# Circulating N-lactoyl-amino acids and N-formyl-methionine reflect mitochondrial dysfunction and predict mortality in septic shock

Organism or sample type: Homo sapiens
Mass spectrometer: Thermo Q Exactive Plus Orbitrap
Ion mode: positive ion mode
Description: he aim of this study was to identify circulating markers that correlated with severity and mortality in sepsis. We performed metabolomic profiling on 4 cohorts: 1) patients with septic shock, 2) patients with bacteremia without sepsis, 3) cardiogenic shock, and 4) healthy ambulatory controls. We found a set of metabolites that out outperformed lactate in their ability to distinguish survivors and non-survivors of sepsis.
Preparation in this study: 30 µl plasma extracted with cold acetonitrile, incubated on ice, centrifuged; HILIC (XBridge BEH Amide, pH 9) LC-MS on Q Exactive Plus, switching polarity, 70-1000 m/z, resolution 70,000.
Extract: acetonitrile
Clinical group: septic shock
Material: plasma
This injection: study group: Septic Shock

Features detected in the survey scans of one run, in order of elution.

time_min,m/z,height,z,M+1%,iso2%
6.75,390.082,5.9e5,-,-,-
6.75,683.064,5.8e5,-,-,-
6.75,339.035,5.0e5,-,-,-
6.75,376.064,4.6e5,-,-,-
6.75,307.114,3.7e5,-,-,-
6.75,515.037,3.0e5,-,-,-
6.75,140.002,2.8e5,-,-,-
6.75,357.019,2.8e5,-,-,-
6.75,413.047,2.7e5,-,-,-
6.75,507.555,2.5e5,-,-,-
6.75,292.760,2.4e5,-,-,-
6.75,102.052,1.8e5,-,-,-
6.75,85.076,1.8e5,-,-,-
6.75,217.082,1.7e5,-,-,-
6.75,721.102,1.7e5,-,-,-
6.75,237.097,1.2e5,-,-,-
6.77,78.768,4.0e5,-,-,-
6.77,369.001,2.8e5,-,-,-
6.79,315.095,1.4e6,-,-,-
6.79,318.088,4.5e5,-,-,-
6.79,83.060,2.9e5,-,-,-
6.79,188.075,1.2e5,-,-,-
6.79,975.153,1.1e5,-,-,-
6.81,315.055,6.6e5,-,-,-
6.81,332.057,6.0e5,-,-,-
6.81,393.057,5.0e5,-,-,-
6.81,337.142,2.5e5,-,-,-
6.81,364.142,9.9e4,-,-,-
6.81,256.300,9.0e4,-,-,-
6.81,203.103,8.1e4,-,-,-
6.81,959.188,7.0e4,-,-,-
6.83,337.062,9.7e5,1,12,-
6.83,667.100,3.0e5,1,28,-
6.83,629.153,2.2e5,1,36,-
6.83,241.070,2.1e5,2,19,-
6.83,266.160,1.3e5,-,-,-
6.83,337.050,1.3e5,-,-,-
6.83,408.180,1.3e5,-,-,-
6.83,344.014,1.3e5,-,-,-
6.83,148.061,1.2e5,-,-,-
6.83,88.039,1.2e5,-,-,-
6.83,104.107,1.1e5,-,-,-
6.83,264.119,9.4e4,-,-,-
6.83,568.184,9.3e4,-,-,-
6.83,276.196,8.5e4,-,-,-
6.85,122.081,6.6e5,-,-,-
6.85,80.050,3.3e5,-,-,-
6.85,317.056,2.5e5,-,-,-
6.85,315.039,1.3e5,-,-,-
6.85,336.140,8.9e4,-,-,-
6.85,268.103,7.9e4,-,-,-
6.85,266.106,7.4e4,-,-,-
6.85,175.071,6.8e4,-,-,-
6.85,711.064,6.3e4,-,-,-
6.85,472.975,6.3e4,-,-,-
6.87,375.009,7.0e5,-,-,-
6.87,118.123,2.9e5,-,-,-
6.87,689.082,1.3e5,-,-,-
6.87,127.050,1.3e5,-,-,-
6.87,651.135,8.4e4,-,-,-
6.87,211.069,8.1e4,-,-,-
6.87,390.982,8.0e4,-,-,-
6.87,350.211,7.7e4,-,-,-
6.87,198.037,7.5e4,-,-,-
6.87,145.061,6.4e4,-,-,-
6.89,177.087,4.9e5,1,7,-
6.89,473.149,3.7e5,-,-,-
6.89,282.058,3.2e5,-,-,-
6.89,451.166,2.1e5,-,-,-
6.89,323.181,1.9e5,-,-,-
6.89,329.201,7.7e4,-,-,-
6.91,146.081,1.3e5,-,-,-
6.91,351.213,8.6e4,-,-,-
6.91,98.071,7.6e4,-,-,-
6.93,337.172,1.4e6,1,13,-
6.93,343.192,5.7e5,-,-,-
6.93,450.158,4.0e5,-,-,-
6.93,394.146,2.6e5,-,-,-
6.93,132.077,2.4e5,-,-,-
6.93,416.128,2.3e5,-,-,-
6.93,457.011,9.8e4,-,-,-
6.93,176.103,9.7e4,-,-,-
6.93,119.090,9.5e4,-,-,-
6.93,478.993,8.3e4,-,-,-
6.93,232.141,8.1e4,-,-,-
6.93,435.029,7.7e4,-,-,-
6.93,727.029,6.8e4,-,-,-
6.95,129.102,8.6e5,1,6,-
6.95,124.087,3.8e5,-,-,-
6.95,359.044,3.3e5,-,-,-
6.95,396.990,2.1e5,-,-,-
6.95,257.075,2.0e5,-,-,-
6.95,365.106,1.9e5,-,-,-
6.95,381.026,1.6e5,-,-,-
6.95,261.077,6.5e4,-,-,-
6.97,295.150,5.8e5,1,13,-
6.97,301.170,2.4e5,-,-,-
6.97,359.124,2.3e5,1,19,-
6.97,331.147,2.0e5,-,-,-
6.97,227.064,1.8e5,-,-,-
6.97,330.098,6.6e4,-,-,-
6.99,320.035,9.6e4,-,-,-
6.99,263.056,8.9e4,-,-,-
6.99,336.009,8.6e4,-,-,-
6.99,289.072,8.5e4,-,-,-
6.99,81.045,7.6e4,-,-,-
6.99,403.008,6.8e4,-,-,-
7.01,169.058,2.7e5,-,-,-
7.01,239.139,2.5e5,-,-,-
7.01,332.193,2.4e5,-,-,-
7.01,436.143,1.6e5,-,-,-
7.01,430.162,1.3e5,-,-,-
7.01,281.049,1.2e5,-,-,-
7.01,157.074,1.1e5,-,-,-
7.01,381.079,6.6e4,-,-,-
7.01,501.199,6.4e4,-,-,-
7.03,247.140,3.8e5,-,-,-
7.03,219.134,1.1e5,-,-,-
7.03,255.134,6.9e4,-,-,-
7.05,309.166,6.4e5,1,14,-
7.05,315.186,3.0e5,-,-,-
7.05,291.155,9.9e4,-,-,-
7.08,771.264,6.4e4,-,-,-
7.10,263.013,5.9e5,1,6,9
7.10,527.158,4.9e5,1,20,-
7.10,278.987,3.3e5,-,-,-
7.10,178.059,3.0e5,-,-,-
7.10,543.132,2.0e5,1,20,-
7.10,164.921,1.8e5,-,-,-
7.10,185.032,9.8e4,-,-,-
7.10,375.099,7.4e4,-,-,-
7.10,386.124,6.4e4,-,-,-
7.10,304.162,6.4e4,-,-,-
7.12,522.203,3.5e5,1,17,-
7.12,284.995,1.6e5,-,-,-
7.16,93.065,2.9e5,-,-,-
7.16,144.102,2.1e5,-,-,-
7.16,193.010,1.3e5,-,-,-
7.16,255.047,1.0e5,-,-,-
7.16,306.977,7.6e4,-,-,-
7.16,84.081,7.4e4,-,-,-
7.16,266.161,6.7e4,-,-,-
7.18,724.723,7.6e5,2,73,-
7.18,204.134,3.9e5,1,9,-
7.18,109.060,3.0e5,-,-,-
7.18,225.123,2.6e5,1,11,8
7.18,226.116,2.4e5,1,9,-
7.18,133.061,1.2e5,-,-,-
7.18,120.011,1.0e5,-,-,-
7.18,242.090,9.3e4,-,-,-
7.18,224.113,9.2e4,-,-,-
7.18,106.050,7.8e4,-,-,-
7.18,166.086,7.1e4,-,-,-
7.20,196.010,1.8e5,-,-,-
7.20,132.102,9.1e4,-,-,-
7.22,120.066,2.5e5,-,-,-
7.22,302.135,1.8e5,-,-,-
7.22,205.118,1.2e5,-,-,-
7.22,182.081,1.0e5,-,-,-
7.22,78.046,6.4e4,-,-,-
7.25,168.946,1.5e5,-,-,-
7.25,239.001,1.3e5,-,-,-
7.31,184.073,4.6e5,1,6,-
7.38,304.162,1.7e5,-,-,-
7.40,279.155,2.1e5,1,11,-
7.40,288.167,1.4e5,-,-,-
7.40,730.238,1.2e5,1,32,-
7.40,290.146,7.0e4,-,-,-
7.46,276.155,8.4e4,-,-,-
7.50,75.055,4.7e5,-,-,-
7.50,70.065,8.0e4,-,-,-
7.53,204.148,5.9e5,1,5,-
7.53,142.948,2.8e5,-,-,-
7.53,172.108,2.2e5,1,7,-
7.55,158.129,2.1e5,-,-,-
7.55,71.060,1.1e5,-,-,-
7.55,375.224,1.0e5,-,-,-
7.55,244.165,6.5e4,-,-,-
7.57,188.116,1.6e5,2,16,-
7.57,225.132,6.6e4,-,-,-
7.63,315.070,8.0e4,-,-,-
7.63,203.052,6.5e4,-,-,-
7.65,144.928,4.6e5,-,-,-
7.65,399.145,4.0e5,1,16,3
7.65,102.091,3.0e5,-,-,-
7.65,234.918,1.5e5,-,-,-
7.65,236.998,1.3e5,-,-,-
7.65,142.939,1.2e5,-,-,-
7.67,242.642,9.6e4,2,31,-
7.80,188.140,1.7e5,-,-,-
7.83,279.686,8.9e4,2,38,-
7.87,186.912,1.1e5,-,-,-
7.91,221.150,1.2e5,-,-,-
7.94,293.171,7.4e4,-,-,-
7.96,204.134,6.9e4,-,-,-
7.98,75.055,4.9e5,-,-,-
7.98,88.076,4.8e5,-,-,-
7.98,164.930,4.3e5,-,-,-
8.00,142.948,5.5e5,-,-,-
8.00,174.124,1.0e5,-,-,-
